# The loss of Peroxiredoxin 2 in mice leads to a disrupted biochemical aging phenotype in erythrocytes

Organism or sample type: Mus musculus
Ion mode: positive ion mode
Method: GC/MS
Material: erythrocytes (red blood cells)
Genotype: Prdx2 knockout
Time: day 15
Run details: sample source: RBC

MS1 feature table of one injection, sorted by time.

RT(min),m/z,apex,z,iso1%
16.71,279.3,7.0e4,-,-
16.71,268.9,6.7e4,-,-
16.71,77.0,6.2e4,-,-
16.71,75.0,1.8e5,-,-
16.71,355.1,1.6e5,-,-
16.71,87.2,7.7e4,-,-
16.71,249.0,7.4e4,-,-
16.71,219.2,6.2e4,-,-
16.72,280.2,1.1e5,-,-
16.72,401.1,7.1e4,-,-
16.72,177.0,1.4e5,-,-
16.72,356.2,7.7e4,-,-
16.72,251.0,6.3e4,-,-
16.73,145.3,6.8e4,-,-
16.73,130.9,6.4e4,-,-
16.73,203.2,7.4e4,-,-
16.73,132.1,6.7e4,-,-
16.74,210.1,7.7e4,-,-
16.74,339.3,7.6e4,-,-
16.74,399.1,6.6e4,-,-
16.74,195.0,6.8e4,-,-
16.74,177.2,6.6e4,-,-
16.75,95.8,1.4e5,-,-
16.75,96.5,1.2e5,-,-
16.75,342.5,1.1e5,-,-
16.75,282.8,9.5e4,-,-
16.75,219.2,8.6e4,-,-
16.75,59.1,7.6e4,-,-
16.75,72.2,1.8e5,-,-
16.76,340.2,8.3e4,-,-
16.76,417.0,6.9e4,-,-
16.76,328.1,6.7e4,-,-
16.76,71.1,5.8e4,-,-
16.76,149.1,6.9e4,-,-
16.76,279.2,6.4e4,-,-
16.76,326.1,9.2e4,-,-
16.77,132.6,1.3e5,-,-
16.77,145.4,6.8e4,-,-
16.78,356.2,5.7e4,-,-
16.78,248.9,1.1e5,-,-
16.78,251.0,7.0e4,-,-
16.78,95.3,6.2e4,-,-
16.79,268.2,6.5e4,-,-
16.79,189.2,6.3e4,-,-
16.79,280.2,9.6e4,-,-
16.79,415.1,7.2e4,-,-
16.79,115.0,5.7e4,-,-
16.79,269.0,7.6e4,1,28
16.79,339.3,7.0e4,-,-
16.80,204.6,1.2e5,-,-
16.80,145.8,6.8e4,-,-
16.81,205.8,2.3e5,-,-
16.81,148.1,1.3e5,-,-
16.81,430.1,7.6e4,-,-
16.81,210.1,7.6e4,-,-
16.81,149.2,8.9e4,-,-
16.81,340.7,2.4e5,-,-
16.81,144.9,6.5e4,-,-
16.82,95.4,9.7e4,-,-
16.82,197.1,7.2e4,-,-
16.82,179.0,6.2e4,-,-
16.82,313.2,6.0e4,-,-
16.82,116.7,5.9e4,-,-
16.82,193.1,2.1e5,-,-
16.82,326.3,8.0e4,-,-
16.82,324.3,6.4e4,-,-
16.83,145.4,7.6e4,-,-
16.83,284.1,6.9e4,-,-
16.83,342.3,9.4e4,-,-
16.83,194.3,6.0e4,-,-
16.84,192.7,1.0e5,-,-
16.84,203.4,5.9e4,-,-
16.84,415.9,5.8e4,-,-
16.84,295.2,6.9e4,-,-
16.84,59.1,8.7e4,-,-
16.84,96.8,8.1e4,-,-
16.85,354.8,1.1e5,-,-
16.85,220.6,7.6e4,-,-
16.86,118.9,6.6e4,-,-
16.86,430.2,8.6e4,-,-
16.86,132.2,7.3e4,-,-
16.87,204.4,8.6e4,-,-
16.87,248.7,7.1e4,-,-
16.87,81.1,6.0e4,-,-
16.87,76.9,5.7e4,-,-
16.88,429.3,1.2e5,-,-
16.88,268.1,7.0e4,-,-
16.88,343.1,1.4e5,-,-
16.88,177.0,1.0e5,-,-
16.89,431.2,5.7e4,-,-
16.89,204.3,1.1e5,-,-
16.89,222.9,5.8e4,-,-
16.89,195.2,6.7e4,-,-
16.89,355.8,6.0e4,-,-
16.90,192.2,1.1e5,-,-
16.90,149.0,6.9e4,-,-
16.90,119.1,1.1e5,-,-
16.90,324.6,6.4e4,-,-
16.91,222.3,6.3e4,-,-
16.91,135.1,9.6e4,-,-
